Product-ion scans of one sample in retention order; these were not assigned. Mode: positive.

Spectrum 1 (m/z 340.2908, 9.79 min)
m/z 340.2901 = 100% / 338.2697 = 44% / 263.2333 = 17% / 245.2236 = 16% / 279.2272 = 15% / 177.1617 = 14% / 337.2591 = 13% / 163.1454 = 13%.

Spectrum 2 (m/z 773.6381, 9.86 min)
m/z 404.3153 = 100% / 166.0859 = 50% / 370.3308 = 37% / 392.3131 = 27% / 405.3179 = 25% / 120.0813 = 19% / 132.1015 = 16% / 393.3166 = 8% / 371.3348 = 8% / 167.0893 = 8% / 184.0728 = 6% / 406.3206 = 3% / 324.3242 = 3% / 408.2877 = 2%.

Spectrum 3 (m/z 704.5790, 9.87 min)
m/z 335.2562 = 100% / 392.3135 = 23% / 336.2587 = 23% / 337.2697 = 10% / 393.3167 = 8% / 184.0721 = 6%.

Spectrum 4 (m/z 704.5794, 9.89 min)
m/z 335.2547 = 100% / 392.3122 = 68% / 337.2701 = 34% / 184.0732 = 32% / 336.2572 = 25% / 393.3140 = 17% / 338.2767 = 8% / 363.2943 = 6% / 333.2343 = 5% / 405.3263 = 4% / 264.2639 = 4% / 701.5070 = 4% / 334.2435 = 3% / 334.7486 = 3%.

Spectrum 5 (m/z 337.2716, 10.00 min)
m/z 337.2707 = 100% / 335.2552 = 73% / 296.1549 = 4% / 263.2469 = 3%.

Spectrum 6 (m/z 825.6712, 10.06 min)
m/z 430.3309 = 100% / 166.0860 = 93% / 396.3475 = 68% / 120.0815 = 40% / 431.3351 = 39% / 132.1017 = 32% / 397.3504 = 26% / 433.2947 = 15% / 418.3304 = 10% / 167.0863 = 6% / 434.3017 = 6% / 350.3434 = 6% / 121.0838 = 6% / 103.0553 = 4%.

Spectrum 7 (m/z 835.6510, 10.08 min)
m/z 440.3116 = 100% / 441.3137 = 34% / 418.3278 = 11% / 439.3398 = 7% / 442.3148 = 7% / 835.6525 = 4% / 443.2506 = 4% / 419.3282 = 4% / 184.0751 = 3% / 250.1756 = 2% / 832.5656 = 2%.

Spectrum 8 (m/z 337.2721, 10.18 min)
m/z 337.2708 = 100% / 335.2578 = 42% / 335.3016 = 6%.

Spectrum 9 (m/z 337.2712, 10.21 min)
m/z 337.2709 = 100% / 335.2543 = 37% / 307.2621 = 4% / 223.1755 = 4%.

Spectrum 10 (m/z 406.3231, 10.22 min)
m/z 360.3234 = 100% / 404.3047 = 92% / 145.1050 = 73%.

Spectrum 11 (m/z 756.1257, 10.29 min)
m/z 393.2962 = 100% / 394.2992 = 44% / 283.2613 = 31% / 371.3127 = 18% / 184.0723 = 15% / 384.3441 = 13% / 215.1375 = 11% / 132.0992 = 8% / 306.2812 = 7% / 395.3073 = 7% / 163.0708 = 7% / 153.1303 = 7% / 265.2525 = 7% / 696.9111 = 6%.

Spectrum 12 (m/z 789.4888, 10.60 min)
m/z 184.0732 = 100% / 409.3269 = 39% / 204.0862 = 27% / 787.5911 = 15% / 407.3089 = 12% / 282.2788 = 11% / 789.4933 = 10% / 138.0550 = 10% / 168.0668 = 9% / 166.0900 = 9% / 403.3217 = 9% / 786.6068 = 8% / 524.4933 = 8% / 205.0887 = 8%.

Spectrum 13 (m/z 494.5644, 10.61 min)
m/z 494.5634 = 100% / 270.3166 = 6% / 184.0698 = 6% / 256.2643 = 6% / 214.1414 = 4% / 242.2877 = 4% / 417.2487 = 4%.

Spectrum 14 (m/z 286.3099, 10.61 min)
m/z 286.3089 = 100% / 284.2979 = 12% / 111.1105 = 5%.

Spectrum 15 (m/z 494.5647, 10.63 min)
m/z 494.5644 = 100% / 184.0744 = 6% / 270.3138 = 6% / 256.2628 = 4%.

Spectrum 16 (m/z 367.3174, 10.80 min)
m/z 367.3165 = 100% / 365.3008 = 14%.

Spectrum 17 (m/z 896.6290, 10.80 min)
m/z 572.5246 = 100% / 282.2787 = 35% / 573.5271 = 34% / 554.5146 = 29% / 300.2881 = 15% / 555.5165 = 14% / 264.2682 = 13% / 272.2569 = 9% / 536.5017 = 9% / 283.2825 = 8% / 574.5311 = 8% / 896.6292 = 5% / 265.2530 = 5% / 518.4894 = 4%.

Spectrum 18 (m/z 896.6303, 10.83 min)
m/z 572.5258 = 100% / 573.5276 = 35% / 554.5128 = 33% / 282.2789 = 30% / 300.2888 = 16% / 555.5161 = 12% / 264.2683 = 11% / 536.5024 = 9% / 574.5306 = 7% / 283.2819 = 6% / 265.2533 = 6% / 896.6295 = 5% / 272.2583 = 5% / 734.5783 = 4%.

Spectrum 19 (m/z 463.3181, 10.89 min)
m/z 463.3185 = 100% / 165.0893 = 7% / 168.0391 = 5%.

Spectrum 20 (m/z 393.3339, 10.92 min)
m/z 393.3336 = 100% / 132.1031 = 6% / 123.1147 = 4% / 149.0245 = 4% / 135.1151 = 3% / 147.1148 = 3% / 247.2409 = 2% / 391.3150 = 2% / 175.1457 = 2% / 287.2769 = 2% / 95.0852 = 2% / 149.1366 = 2% / 107.0835 = 2%.

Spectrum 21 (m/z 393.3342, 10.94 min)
m/z 393.3327 = 100% / 135.1174 = 18% / 147.1174 = 11% / 285.2573 = 9% / 315.3031 = 9% / 151.1490 = 9% / 132.1011 = 8% / 121.1000 = 8% / 161.1290 = 7% / 147.1367 = 7% / 149.0218 = 6% / 149.1333 = 6% / 159.1143 = 5% / 133.0950 = 5%.

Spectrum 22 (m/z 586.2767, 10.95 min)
m/z 301.1547 = 100% / 299.1389 = 58% / 586.2767 = 17% / 557.4916 = 16% / 300.1405 = 13% / 302.1577 = 13% / 288.1468 = 13% / 584.2614 = 12% / 286.1304 = 11% / 273.1585 = 8% / 109.1012 = 8% / 173.1338 = 6% / 135.1154 = 6% / 273.1215 = 6%.

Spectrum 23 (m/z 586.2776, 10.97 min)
m/z 301.1545 = 100% / 299.1387 = 71% / 288.1463 = 21% / 300.1426 = 16% / 586.2776 = 16% / 302.1571 = 11% / 557.4901 = 9% / 286.1313 = 9% / 289.1487 = 9% / 584.2618 = 7% / 271.1067 = 7% / 273.1243 = 5% / 273.1593 = 5% / 229.1322 = 4%.

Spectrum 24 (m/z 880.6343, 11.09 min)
m/z 556.5298 = 100% / 538.5187 = 34% / 557.5294 = 32% / 300.2904 = 19% / 282.2781 = 18% / 264.2681 = 13% / 539.5214 = 13% / 318.2998 = 10% / 558.5328 = 9% / 880.6326 = 9% / 283.2803 = 7% / 520.5095 = 7% / 256.2639 = 7% / 719.5825 = 4%.

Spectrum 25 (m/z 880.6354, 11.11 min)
m/z 556.5284 = 100% / 557.5312 = 50% / 538.5201 = 36% / 282.2795 = 33% / 300.2885 = 28% / 264.2691 = 17% / 539.5228 = 16% / 318.2988 = 11% / 520.5119 = 10% / 540.5286 = 10% / 521.5062 = 9% / 256.2665 = 8% / 718.5878 = 8% / 554.5120 = 8%.

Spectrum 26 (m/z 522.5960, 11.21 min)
m/z 522.5967 = 100% / 184.0742 = 9% / 520.5810 = 7% / 272.2894 = 5%.

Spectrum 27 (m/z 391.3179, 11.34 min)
m/z 391.3163 = 100% / 149.0194 = 9% / 109.1026 = 5%.

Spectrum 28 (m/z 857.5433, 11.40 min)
m/z 857.5448 = 100% / 165.0901 = 88% / 855.5693 = 52% / 133.0858 = 50% / 855.0660 = 49% / 555.4026 = 48% / 144.0766 = 46% / 854.5623 = 45% / 166.0901 = 40% / 177.1115 = 36% / 293.1391 = 35% / 249.1102 = 26% / 221.1378 = 26% / 188.1044 = 20%.

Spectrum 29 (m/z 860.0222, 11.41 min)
m/z 860.0237 = 100% / 857.0452 = 55% / 857.5449 = 49% / 858.0453 = 31% / 165.0891 = 31% / 144.0766 = 20% / 166.0907 = 19% / 177.1114 = 19% / 133.0857 = 14% / 293.1381 = 13% / 149.0943 = 12% / 249.1123 = 9% / 555.4046 = 8% / 188.1019 = 7%.

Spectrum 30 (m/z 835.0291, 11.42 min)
m/z 835.0277 = 100% / 165.0907 = 86% / 133.0851 = 62% / 144.0752 = 48% / 166.0904 = 47% / 188.1033 = 46% / 832.5472 = 41% / 555.3989 = 38% / 293.1374 = 34% / 265.1055 = 27% / 221.1380 = 26% / 177.1117 = 25% / 149.0939 = 20% / 298.1388 = 20%.

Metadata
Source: Homo sapiens
Acquired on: maXis
Study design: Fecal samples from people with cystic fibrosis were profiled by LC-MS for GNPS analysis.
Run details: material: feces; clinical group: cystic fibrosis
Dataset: CF Fecal study
